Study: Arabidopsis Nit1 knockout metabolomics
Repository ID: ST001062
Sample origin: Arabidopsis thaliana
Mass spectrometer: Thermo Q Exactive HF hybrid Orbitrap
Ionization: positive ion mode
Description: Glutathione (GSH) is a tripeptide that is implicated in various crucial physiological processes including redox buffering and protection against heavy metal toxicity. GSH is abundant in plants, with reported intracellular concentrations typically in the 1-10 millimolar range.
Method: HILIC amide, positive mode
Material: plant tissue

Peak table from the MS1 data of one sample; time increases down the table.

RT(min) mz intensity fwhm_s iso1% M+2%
2.34 214.075 1.3e6 3 - -
2.34 145.050 1.3e6 6 - -
2.38 388.201 5.7e6 5 15 3
2.38 266.160 3.2e6 5 11 -
2.38 316.140 1.3e6 10 - -
2.40 375.330 7.7e6 4 25 -
2.40 298.186 3.7e6 5 16 -
2.40 207.065 3.1e6 9 13 -
2.40 381.115 2.7e6 10 18 -
2.40 118.065 2.7e6 3 - -
2.40 346.077 2.5e6 5 - -
2.40 120.045 2.2e6 5 - -
2.40 322.186 2.0e6 5 14 -
2.40 281.160 1.8e6 5 11 -
2.40 119.107 1.4e6 5 - -
2.40 138.055 1.1e6 5 - -
2.41 91.069 9.9e6 3 4 -
2.42 149.137 1.7e6 3 - -
2.44 239.092 1.0e7 6 15 -
2.44 271.166 6.3e6 15 16 -
2.44 116.071 3.7e6 14 5 99
2.44 221.118 3.4e6 6 16 -
2.44 254.139 2.7e6 2 17 -
2.45 257.102 3.9e6 7 15 -
2.45 310.024 3.1e6 7 11 13
2.45 119.053 2.7e6 2 - -
2.45 155.070 2.5e6 9 9 -
2.45 91.054 2.2e6 8 - -
2.45 147.044 2.1e6 5 - -
2.45 464.213 1.8e6 7 21 -
2.45 175.148 1.6e6 5 18 -
2.45 137.060 1.5e6 8 - -
2.45 109.043 1.5e6 7 - -
2.45 441.137 1.4e6 5 23 -
2.45 179.143 1.3e6 11 - -
2.45 144.139 2.6e6 5 9 -
2.46 164.074 2.7e6 3 - -
2.46 292.103 2.3e6 4 15 -
2.47 301.285 1.4e6 3 23 -
2.47 101.060 2.1e6 2 9 -
2.49 148.047 1.3e6 5 - -
2.49 97.065 1.3e6 10 - -
2.49 166.058 1.2e6 5 - -
2.50 203.158 3.2e6 2 - -
2.50 128.143 1.6e6 3 - -
2.50 178.134 1.4e6 2 - -
2.52 132.102 2.8e6 2 - -
2.53 458.218 2.1e6 3 25 -
2.53 302.160 2.0e6 8 15 -
2.53 161.111 8.7e6 2 6 5
2.53 266.244 3.3e6 2 17 -
2.53 74.097 1.2e6 10 - -
2.54 119.053 7.6e6 2 - -
2.55 302.124 6.9e6 8 14 -
2.55 127.050 6.5e6 2 - -
2.55 130.050 3.9e6 17 - -
2.55 442.171 3.4e6 6 18 -
2.55 284.113 3.3e6 6 16 -
2.55 146.118 2.6e6 3 - -
2.55 207.077 1.9e6 6 15 -
2.55 167.107 1.7e6 7 - -
2.55 123.081 1.6e6 9 - -
2.55 285.097 1.5e6 6 20 -
2.55 205.123 1.3e6 6 - -
2.55 369.191 1.3e6 5 17 -
2.55 406.234 1.2e6 9 - -
2.55 409.184 1.2e6 6 21 -
2.56 218.129 1.8e6 3 - -
2.56 81.034 3.1e6 2 - -
2.57 100.076 7.7e6 9 - -
2.57 144.982 6.0e6 2 - -
2.57 224.129 1.4e6 3 - -
2.58 127.050 6.7e6 3 5 4
2.58 165.128 5.0e6 6 - -
2.58 234.134 4.1e6 5 10 -
2.58 189.128 4.0e6 6 13 -
2.58 183.138 2.7e6 6 - -
2.58 107.086 2.5e6 6 - -
2.58 147.117 2.1e6 5 13 -
2.58 149.096 2.0e6 6 11 -
2.58 125.060 1.4e6 4 - -
2.58 121.101 1.4e6 5 - -
2.59 387.202 8.4e6 8 22 3
2.59 189.142 2.1e6 2 - -
2.59 341.171 1.9e6 5 21 -
2.60 190.108 2.5e6 6 12 -
2.60 376.197 1.4e6 9 23 -
2.60 191.143 7.1e6 8 14 -
2.60 147.048 6.3e6 2 - -
2.60 209.154 6.0e6 9 - -
2.60 371.207 5.8e6 8 19 -
2.60 197.118 4.5e6 9 10 -
2.60 237.112 4.4e6 8 16 -
2.60 359.171 4.3e6 8 20 -
2.60 133.101 3.7e6 8 11 -
2.60 180.087 3.5e6 7 8 -
2.60 298.056 3.0e6 6 - -
2.60 137.096 2.6e6 8 - -
2.60 283.079 2.6e6 5 9 -
2.60 178.090 2.2e6 6 - -
